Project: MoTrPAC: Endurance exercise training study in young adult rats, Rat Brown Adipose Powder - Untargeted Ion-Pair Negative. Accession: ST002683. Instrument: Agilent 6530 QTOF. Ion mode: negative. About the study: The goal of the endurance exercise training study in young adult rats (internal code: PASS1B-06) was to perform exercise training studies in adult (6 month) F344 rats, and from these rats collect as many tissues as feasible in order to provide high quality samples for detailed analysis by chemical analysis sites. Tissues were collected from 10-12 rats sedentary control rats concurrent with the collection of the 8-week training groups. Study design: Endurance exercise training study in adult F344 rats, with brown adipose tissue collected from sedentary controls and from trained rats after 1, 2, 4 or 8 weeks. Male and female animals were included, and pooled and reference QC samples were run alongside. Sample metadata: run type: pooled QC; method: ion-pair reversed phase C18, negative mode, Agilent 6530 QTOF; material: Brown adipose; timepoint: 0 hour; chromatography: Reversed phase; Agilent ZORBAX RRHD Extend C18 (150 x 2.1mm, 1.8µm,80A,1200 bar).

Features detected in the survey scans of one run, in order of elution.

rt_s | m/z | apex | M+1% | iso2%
405 | 440.988 | 8.3e3 | - | -
405 | 514.983 | 8.0e3 | - | -
405 | 390.932 | 6.5e3 | - | -
405 | 438.995 | 5.8e3 | - | -
405 | 422.959 | 5.7e3 | - | -
405 | 580.981 | 4.1e3 | - | -
405 | 420.928 | 3.5e3 | - | -
405 | 666.059 | 3.5e3 | - | -
405 | 392.928 | 3.5e3 | - | -
405 | 596.981 | 3.4e3 | - | -
405 | 444.945 | 3.2e3 | - | -
405 | 466.922 | 2.9e3 | - | -
405 | 366.952 | 2.9e3 | - | -
405 | 472.933 | 2.8e3 | - | -
405 | 731.007 | 2.6e3 | - | -
405 | 324.941 | 2.4e3 | - | -
405 | 492.923 | 2.3e3 | - | -
405 | 656.960 | 2.3e3 | - | -
405 | 486.907 | 2.2e3 | - | -
405 | 310.203 | 2.2e3 | - | -
405 | 554.935 | 2.1e3 | - | -
405 | 630.917 | 1.9e3 | - | -
405 | 390.889 | 1.9e3 | - | -
406 | 286.948 | 7.2e3 | - | -
406 | 408.968 | 5.5e3 | - | -
406 | 464.927 | 4.8e3 | - | -
406 | 290.965 | 4.6e3 | - | -
406 | 566.957 | 4.2e3 | - | -
406 | 308.929 | 4.1e3 | - | -
406 | 552.985 | 4.1e3 | - | -
406 | 388.937 | 4.0e3 | - | -
406 | 490.963 | 4.0e3 | - | -
406 | 399.978 | 3.9e3 | - | -
406 | 574.962 | 3.7e3 | - | -
406 | 283.021 | 3.6e3 | - | -
406 | 294.936 | 3.3e3 | - | -
406 | 516.027 | 3.2e3 | - | -
406 | 404.035 | 3.2e3 | - | -
406 | 556.973 | 3.0e3 | - | -
406 | 508.968 | 2.9e3 | - | -
406 | 372.964 | 2.9e3 | - | -
406 | 746.974 | 2.3e3 | - | -
406 | 437.056 | 2.3e3 | - | -
406 | 524.968 | 2.2e3 | - | -
406 | 592.019 | 2.2e3 | - | -
406 | 616.954 | 2.1e3 | - | -
406 | 470.999 | 2.1e3 | - | -
406 | 590.968 | 2.0e3 | - | -
406 | 463.982 | 1.8e3 | - | -
407 | 310.925 | 4.5e3 | - | -
407 | 400.976 | 4.2e3 | - | -
407 | 358.007 | 2.8e3 | - | -
407 | 426.964 | 2.7e3 | - | -
407 | 424.962 | 2.5e3 | - | -
407 | 394.954 | 2.3e3 | - | -
407 | 368.952 | 2.3e3 | - | -
408 | 477.009 | 7.6e3 | - | -
408 | 373.024 | 6.7e3 | - | -
408 | 401.021 | 6.2e3 | - | -
408 | 491.031 | 5.7e3 | - | -
408 | 485.015 | 4.9e3 | - | -
408 | 352.956 | 4.6e3 | - | -
408 | 464.988 | 3.5e3 | - | -
408 | 354.992 | 3.1e3 | - | -
408 | 436.949 | 3.0e3 | - | -
408 | 455.028 | 3.0e3 | - | -
408 | 402.972 | 2.9e3 | - | -
408 | 358.946 | 2.9e3 | - | -
408 | 313.001 | 2.8e3 | - | -
408 | 638.973 | 1.8e3 | - | -
409 | 425.035 | 8.2e3 | - | -
409 | 218.982 | 8.0e3 | - | -
409 | 426.077 | 6.5e3 | - | -
409 | 300.985 | 6.3e3 | - | -
409 | 423.065 | 6.1e3 | - | -
409 | 263.008 | 5.6e3 | - | -
409 | 160.999 | 5.3e3 | - | -
409 | 417.047 | 4.8e3 | - | -
409 | 319.018 | 4.2e3 | - | -
409 | 445.047 | 4.2e3 | - | -
409 | 521.029 | 3.9e3 | - | -
409 | 507.038 | 3.8e3 | - | -
409 | 483.022 | 3.6e3 | - | -
409 | 376.976 | 3.6e3 | - | -
409 | 458.977 | 3.5e3 | - | -
409 | 267.046 | 3.1e3 | - | -
409 | 302.984 | 3.1e3 | - | -
409 | 511.020 | 2.9e3 | - | -
409 | 370.952 | 2.2e3 | - | -
409 | 326.982 | 2.2e3 | - | -
409 | 435.018 | 1.8e3 | - | -
410 | 467.022 | 5.9e3 | - | -
410 | 382.989 | 5.8e3 | - | -
410 | 349.050 | 5.0e3 | - | -
410 | 345.011 | 4.9e3 | - | -
410 | 549.023 | 4.4e3 | - | -
410 | 543.004 | 3.0e3 | - | -
410 | 188.018 | 2.5e3 | - | -
410 | 174.993 | 2.3e3 | - | -
411 | 100.934 | 6.6e3 | - | -
411 | 454.088 | 4.0e3 | - | -
411 | 530.073 | 2.8e3 | - | -
411 | 384.983 | 2.1e3 | - | -
412 | 478.090 | 7.8e3 | 22 | -
412 | 500.072 | 7.1e3 | 25 | -
412 | 182.826 | 4.7e3 | - | -
412 | 184.823 | 2.7e3 | - | -
412 | 133.924 | 2.1e3 | - | -
413 | 272.089 | 7.6e3 | 16 | -
413 | 651.105 | 7.1e3 | 35 | -
413 | 426.032 | 7.0e3 | 31 | -
413 | 348.056 | 6.7e3 | - | -
413 | 407.991 | 6.2e3 | - | -
413 | 409.984 | 5.9e3 | - | -
413 | 613.160 | 5.9e3 | - | -
413 | 189.041 | 5.8e3 | - | -
413 | 158.845 | 5.5e3 | - | -
413 | 162.841 | 5.1e3 | - | -
413 | 141.915 | 4.8e3 | - | -
413 | 143.913 | 4.3e3 | - | -
413 | 429.969 | 4.3e3 | - | -
413 | 431.964 | 4.2e3 | - | -
413 | 401.959 | 3.6e3 | - | -
413 | 999.922 | 3.4e3 | - | -
413 | 980.168 | 3.1e3 | - | -
413 | 958.183 | 3.0e3 | - | -
413 | 1001.921 | 2.9e3 | - | -
413 | 326.991 | 2.3e3 | - | -
413 | 823.114 | 1.8e3 | - | -
414 | 629.115 | 7.4e3 | 29 | -
414 | 325.992 | 6.5e3 | - | -
414 | 673.090 | 6.2e3 | - | -
414 | 657.124 | 5.9e3 | 29 | -
414 | 361.996 | 4.5e3 | 39 | 45
414 | 679.106 | 2.5e3 | - | -
414 | 522.057 | 2.3e3 | - | -
414 | 601.105 | 2.1e3 | - | -
414 | 441.999 | 2.0e3 | - | -
414 | 749.075 | 1.9e3 | - | -
414 | 996.130 | 1.8e3 | - | -
415 | 410.062 | 8.6e3 | 24 | 18
415 | 391.054 | 6.9e3 | - | -
415 | 163.897 | 6.6e3 | - | -
415 | 166.018 | 6.1e3 | - | -
415 | 407.017 | 6.0e3 | - | -
415 | 508.030 | 5.7e3 | - | -
415 | 413.036 | 5.6e3 | - | -
415 | 165.895 | 5.1e3 | - | -
415 | 427.984 | 5.0e3 | - | -
415 | 432.044 | 4.7e3 | - | -
415 | 458.038 | 2.8e3 | - | -
415 | 590.033 | 2.4e3 | - | -
415 | 514.048 | 2.3e3 | - | -
415 | 467.978 | 2.1e3 | - | -
415 | 338.067 | 2.0e3 | - | -
416 | 562.027 | 3.2e3 | - | -
416 | 480.020 | 3.1e3 | - | -
416 | 448.017 | 2.6e3 | - | -
416 | 344.026 | 1.9e3 | - | -
417 | 385.025 | 6.6e3 | - | -
418 | 464.054 | 2.5e3 | - | -
418 | 161.914 | 2.0e3 | - | -
418 | 288.121 | 2.0e3 | - | -
418 | 499.982 | 1.9e3 | - | -
418 | 500.956 | 1.9e3 | - | -
419 | 290.958 | 2.0e3 | - | -
419 | 372.959 | 2.0e3 | - | -
419 | 236.947 | 1.9e3 | - | -
419 | 446.098 | 1.9e3 | - | -
419 | 296.972 | 1.9e3 | - | -
420 | 352.949 | 2.0e3 | - | -
420 | 262.009 | 1.9e3 | - | -
421 | 350.109 | 2.7e3 | - | -
422 | 366.997 | 1.9e3 | - | -
423 | 229.013 | 3.2e3 | - | -
423 | 408.985 | 2.4e3 | - | -
423 | 490.988 | 2.4e3 | - | -
423 | 438.968 | 2.0e3 | - | -
424 | 446.963 | 2.3e3 | - | -
424 | 456.933 | 1.8e3 | - | -
424 | 311.015 | 1.8e3 | - | -
425 | 443.942 | 2.4e3 | - | -
425 | 242.966 | 2.4e3 | - | -
425 | 550.955 | 1.8e3 | - | -
426 | 358.951 | 4.0e3 | - | -
426 | 374.931 | 2.1e3 | - | -
427 | 440.967 | 6.7e3 | - | -
427 | 282.959 | 3.8e3 | - | -
427 | 300.010 | 3.1e3 | - | -
427 | 680.962 | 3.0e3 | - | -
427 | 604.972 | 2.8e3 | - | -
427 | 628.992 | 2.7e3 | - | -
427 | 243.028 | 2.3e3 | - | -
427 | 296.902 | 2.3e3 | - | -
427 | 261.967 | 1.9e3 | - | -
428 | 392.967 | 4.6e3 | - | -
428 | 482.981 | 4.4e3 | - | -
428 | 382.984 | 2.9e3 | - | -
428 | 313.990 | 2.4e3 | - | -
428 | 481.988 | 2.1e3 | - | -
428 | 220.995 | 2.0e3 | - | -
428 | 640.949 | 1.9e3 | - | -
428 | 492.952 | 1.8e3 | - | -
428 | 588.007 | 1.8e3 | - | -
429 | 334.979 | 4.2e3 | - | -
429 | 258.992 | 3.8e3 | - | -
429 | 576.938 | 2.5e3 | - | -
430 | 178.019 | 2.6e3 | - | -
430 | 394.962 | 2.3e3 | - | -
430 | 235.979 | 2.1e3 | - | -
431 | 119.948 | 6.6e3 | - | -
431 | 468.130 | 3.9e3 | - | -
431 | 892.120 | 2.5e3 | - | -
431 | 293.176 | 2.1e3 | - | -
431 | 352.947 | 2.0e3 | - | -
431 | 805.042 | 2.0e3 | - | -
432 | 1015.637 | 6.3e3 | 81 | -
432 | 698.078 | 5.8e3 | 29 | 47
432 | 638.023 | 5.7e3 | 18 | -
432 | 576.031 | 5.6e3 | - | -
432 | 726.042 | 5.4e3 | 33 | -
432 | 601.079 | 5.2e3 | 41 | -
432 | 782.059 | 5.0e3 | 32 | -
432 | 802.029 | 4.8e3 | 33 | -
432 | 954.614 | 4.1e3 | 60 | -
432 | 1012.628 | 2.7e3 | 92 | -
432 | 800.027 | 2.7e3 | - | -
432 | 963.156 | 2.6e3 | - | -
432 | 766.086 | 2.6e3 | - | -
432 | 655.994 | 2.5e3 | - | -
432 | 651.134 | 2.4e3 | - | -
432 | 834.114 | 2.3e3 | - | -
432 | 804.043 | 2.3e3 | - | -
432 | 578.028 | 2.3e3 | - | -
432 | 559.029 | 2.2e3 | - | -
432 | 826.106 | 2.0e3 | - | -
432 | 778.037 | 1.9e3 | - | -
432 | 681.076 | 1.9e3 | - | -
432 | 816.033 | 1.9e3 | - | -
432 | 328.938 | 1.8e3 | - | -
433 | 603.047 | 3.1e3 | - | -
433 | 673.097 | 2.6e3 | 46 | -
433 | 932.633 | 2.3e3 | - | -
433 | 842.073 | 2.3e3 | - | -
433 | 310.205 | 2.0e3 | - | -
434 | 201.906 | 2.4e3 | - | -
434 | 121.945 | 2.1e3 | - | -
434 | 574.952 | 1.8e3 | - | -
435 | 173.014 | 3.1e3 | - | -
436 | 518.952 | 3.5e3 | - | -
436 | 558.956 | 2.3e3 | - | -
437 | 437.930 | 1.9e3 | - | -
438 | 343.971 | 5.1e3 | - | -
438 | 501.959 | 4.2e3 | - | -
438 | 192.960 | 2.2e3 | - | -
438 | 419.956 | 2.1e3 | - | -
439 | 237.952 | 3.8e3 | - | -
439 | 225.995 | 2.0e3 | - | -
439 | 307.999 | 1.9e3 | - | -
440 | 383.985 | 5.9e3 | - | -
440 | 222.953 | 4.8e3 | - | -
440 | 301.982 | 4.7e3 | - | -
440 | 404.048 | 4.5e3 | - | -
440 | 319.955 | 4.3e3 | - | -
440 | 225.927 | 3.0e3 | - | -
440 | 583.962 | 2.0e3 | - | -
440 | 376.209 | 1.8e3 | - | -
441 | 407.023 | 4.8e3 | 26 | -
441 | 428.947 | 2.5e3 | - | -
441 | 510.947 | 2.4e3 | - | -
441 | 645.097 | 2.2e3 | - | -
441 | 240.926 | 2.0e3 | - | -
441 | 485.966 | 1.9e3 | - | -
442 | 465.988 | 3.6e3 | - | -
442 | 426.028 | 2.7e3 | - | -
442 | 543.947 | 2.1e3 | - | -
442 | 484.973 | 2.0e3 | - | -
442 | 179.964 | 2.0e3 | - | -
442 | 344.026 | 1.9e3 | - | -
443 | 425.973 | 6.6e3 | - | -
443 | 507.975 | 5.3e3 | - | -
443 | 538.999 | 2.8e3 | - | -
443 | 442.966 | 2.6e3 | - | -
443 | 508.031 | 2.4e3 | - | -
443 | 664.963 | 2.4e3 | - | -
443 | 377.968 | 2.0e3 | - | -
443 | 565.960 | 1.8e3 | - | -
444 | 516.956 | 7.0e3 | 28 | -
444 | 540.972 | 4.7e3 | - | -
444 | 318.976 | 3.9e3 | - | -
444 | 429.015 | 3.6e3 | - | -
444 | 511.018 | 3.5e3 | - | -
444 | 604.974 | 3.5e3 | - | -
444 | 358.956 | 3.2e3 | - | -
444 | 519.934 | 2.7e3 | - | -
444 | 628.991 | 2.7e3 | - | -
444 | 238.970 | 2.3e3 | - | -
444 | 277.182 | 2.1e3 | - | -
444 | 592.944 | 2.0e3 | - | -
444 | 383.009 | 1.8e3 | - | -
445 | 580.987 | 7.0e3 | 24 | -
445 | 416.981 | 6.7e3 | 23 | -
445 | 556.972 | 4.8e3 | - | -
445 | 223.021 | 4.6e3 | - | -
445 | 622.975 | 3.7e3 | - | -
445 | 476.964 | 2.9e3 | - | -
445 | 436.948 | 2.5e3 | - | -
445 | 378.911 | 2.4e3 | - | -
445 | 443.948 | 2.4e3 | - | -
445 | 352.950 | 2.2e3 | - | -
445 | 492.945 | 2.0e3 | - | -
446 | 347.012 | 5.9e3 | - | -
446 | 474.969 | 5.6e3 | - | -
446 | 434.952 | 5.1e3 | - | -
446 | 469.029 | 4.9e3 | - | -
446 | 598.959 | 4.9e3 | - | -
446 | 494.933 | 2.7e3 | - | -
446 | 574.961 | 2.4e3 | - | -
446 | 601.936 | 2.3e3 | - | -
446 | 300.985 | 2.2e3 | - | -
446 | 412.931 | 2.0e3 | - | -
446 | 301.012 | 1.9e3 | - | -
446 | 682.956 | 1.9e3 | - | -
447 | 176.989 | 5.0e3 | - | -
447 | 483.962 | 4.0e3 | - | -
447 | 215.922 | 3.6e3 | - | -
447 | 589.979 | 3.3e3 | - | -
447 | 638.971 | 2.4e3 | - | -
447 | 499.986 | 2.2e3 | - | -
447 | 704.969 | 1.9e3 | - | -
447 | 468.964 | 1.8e3 | - | -
448 | 560.954 | 1.9e3 | - | -
448 | 564.977 | 1.9e3 | - | -
449 | 606.973 | 2.1e3 | - | -
449 | 188.020 | 2.0e3 | - | -
449 | 469.973 | 1.9e3 | - | -
449 | 624.974 | 1.9e3 | - | -
450 | 425.001 | 7.2e3 | - | -
450 | 115.998 | 5.7e3 | - | -
450 | 349.014 | 4.5e3 | - | -
450 | 524.973 | 4.2e3 | - | -
450 | 507.004 | 3.9e3 | - | -
450 | 548.991 | 3.6e3 | - | -
450 | 526.969 | 1.9e3 | - | -
451 | 355.005 | 8.3e3 | - | -
451 | 113.023 | 7.5e3 | - | -
451 | 103.005 | 7.3e3 | - | -
451 | 342.998 | 7.1e3 | - | -
451 | 189.009 | 6.2e3 | - | -
451 | 466.991 | 4.4e3 | - | -
451 | 442.973 | 4.0e3 | - | -
451 | 393.011 | 3.7e3 | - | -
451 | 271.013 | 3.5e3 | - | -
451 | 360.971 | 3.4e3 | - | -
451 | 437.004 | 2.9e3 | - | -
451 | 600.959 | 2.9e3 | - | -
451 | 439.978 | 2.8e3 | - | -
451 | 85.029 | 2.7e3 | - | -
451 | 206.982 | 2.6e3 | - | -
451 | 512.978 | 2.5e3 | - | -
451 | 568.966 | 2.3e3 | - | -
451 | 160.963 | 2.2e3 | - | -
451 | 444.971 | 2.2e3 | - | -
451 | 191.984 | 2.0e3 | - | -
452 | 311.016 | 6.0e3 | - | -
452 | 342.996 | 5.3e3 | - | -
452 | 431.016 | 4.5e3 | - | -
452 | 185.007 | 4.0e3 | - | -
452 | 476.104 | 3.4e3 | - | -
452 | 87.010 | 3.3e3 | - | -
452 | 157.013 | 2.9e3 | - | -
452 | 288.985 | 2.5e3 | - | -
452 | 476.139 | 2.4e3 | - | -
452 | 75.011 | 2.1e3 | - | -
452 | 218.982 | 2.1e3 | - | -
452 | 630.995 | 2.0e3 | - | -
452 | 459.027 | 1.9e3 | - | -
452 | 551.965 | 1.9e3 | - | -
452 | 83.013 | 1.8e3 | - | -
453 | 432.113 | 5.8e3 | 24 | -
453 | 313.990 | 5.5e3 | - | -
453 | 414.998 | 3.2e3 | - | -
453 | 509.976 | 2.0e3 | - | -
453 | 169.013 | 2.0e3 | - | -
453 | 171.988 | 1.9e3 | - | -
454 | 435.087 | 4.6e3 | - | -
454 | 490.989 | 4.0e3 | - | -
454 | 103.041 | 2.8e3 | - | -
454 | 566.971 | 2.3e3 | - | -
454 | 446.969 | 2.2e3 | - | -
454 | 514.118 | 2.1e3 | - | -
454 | 450.034 | 1.9e3 | - | -
455 | 131.946 | 3.9e3 | - | -
455 | 236.948 | 2.2e3 | - | -
455 | 254.966 | 2.2e3 | - | -
455 | 128.950 | 1.8e3 | - | -
456 | 572.988 | 2.7e3 | - | -
456 | 483.968 | 2.4e3 | - | -
456 | 237.973 | 2.0e3 | - | -
456 | 202.988 | 1.9e3 | - | -
